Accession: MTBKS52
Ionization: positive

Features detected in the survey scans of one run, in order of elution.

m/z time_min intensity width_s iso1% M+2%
454.259 5.71 2.1e1 4 - -
711.187 5.72 9.2e1 4 - -
741.198 5.72 8.1e1 4 - -
671.193 5.73 3.5e1 4 63 -
916.450 5.74 2.5e1 3 - -
253.140 5.76 3.9e1 4 - -
111.985 5.76 2.2e1 8 - -
330.075 5.78 4.1e1 3 - -
1048.467 5.79 6.9e1 3 - -
271.192 5.79 3.5e1 4 - -
659.163 5.80 5.2e1 4 - -
635.283 5.81 5.0e1 3 - -
897.108 5.83 4.7e1 2 - -
128.952 5.83 4.6e1 37 - -
113.964 5.84 5.3e1 48 - -
741.221 5.84 3.2e1 4 - -
323.081 5.85 3.1e1 2 - -
227.026 5.86 3.5e1 4 - -
141.961 5.86 3.4e1 16 - -
139.037 5.89 8.6e1 3 - -
775.208 5.89 5.3e1 5 - -
121.029 5.89 3.3e1 4 - -
237.953 5.90 4.3e1 4 - -
233.986 5.90 2.6e1 4 - -
112.017 5.92 2.2e1 24 - -
689.209 5.93 4.8e1 4 - -
527.157 5.93 3.0e1 5 - -
1468.354 5.93 2.6e1 3 - -
358.139 5.94 4.4e1 3 27 -
311.128 5.94 3.7e1 4 - -
141.963 5.94 3.1e1 6 - -
1477.767 5.94 2.4e1 4 - -
1281.429 5.94 2.3e1 5 - -
367.103 5.95 2.4e1 3 - -
655.220 5.95 2.2e1 3 - -
801.224 5.96 2.8e1 7 - -
186.958 5.97 3.2e1 19 - -
745.205 5.98 7.0e1 3 44 -
745.194 5.99 6.2e1 5 50 -
685.185 6.00 2.1e1 4 - -
211.134 6.00 7.0e1 4 - -
141.959 6.02 4.1e1 4 - -
653.156 6.03 3.1e1 5 - -
631.160 6.05 7.4e1 3 48 -
701.201 6.05 3.7e1 3 - -
681.177 6.05 2.5e1 6 - -
353.085 6.06 4.2e1 4 - -
186.962 6.06 3.1e1 5 - -
776.203 6.07 4.5e1 5 - -
661.213 6.08 2.7e1 4 - -
353.090 6.08 2.7e1 3 - -
111.018 6.09 4.7e1 47 - -
557.160 6.09 3.4e1 3 - -
331.081 6.10 4.6e1 5 - -
827.278 6.10 3.9e1 5 - -
671.202 6.11 7.0e1 4 - -
113.965 6.11 5.8e1 9 - -
515.117 6.11 2.1e1 4 - -
691.214 6.13 2.7e1 3 - -
630.132 6.13 2.2e1 4 - -
211.132 6.15 2.2e1 4 - -
799.262 6.22 2.1e1 4 - -
477.142 6.22 2.4e1 3 - -
659.199 6.23 4.9e1 3 37 -
823.333 6.23 3.1e1 3 - -
643.166 6.23 2.9e1 4 - -
115.076 6.25 3.9e1 4 - -
186.958 6.27 3.8e1 10 - -
287.053 6.27 4.2e1 2 - -
141.961 6.27 3.9e1 4 - -
186.961 6.27 2.7e1 5 - -
690.222 6.28 5.1e1 4 - -
331.083 6.29 3.9e1 6 - -
509.143 6.29 3.3e1 4 - -
197.155 6.31 3.3e1 4 - -
257.229 6.31 2.4e1 3 - -
400.200 6.32 4.5e1 2 - -
161.132 6.32 4.5e1 4 - -
847.235 6.32 2.9e1 5 - -
179.145 6.33 7.1e1 5 - -
301.254 6.33 4.7e1 4 - -
481.314 6.33 6.2e1 5 34 -
613.158 6.33 4.1e1 5 - -
683.362 6.33 3.9e1 5 - -
413.138 6.33 2.5e1 4 - -
130.968 6.34 6.0e1 39 - -
457.108 6.35 5.7e1 5 - -
725.278 6.35 2.6e1 3 - -
475.120 6.37 3.2e1 4 - -
154.990 6.38 2.1e1 7 - -
255.211 6.40 3.6e1 5 - -
605.286 6.41 3.7e1 4 - -
128.952 6.43 4.9e1 10 - -
195.137 6.44 3.7e1 6 - -
253.143 6.44 2.5e1 4 - -
419.101 6.47 8.5e1 6 - -
729.203 6.47 7.5e1 5 - -
141.962 6.47 3.3e1 6 - -
269.134 6.48 4.1e1 4 - -
166.084 6.48 3.4e1 4 - -
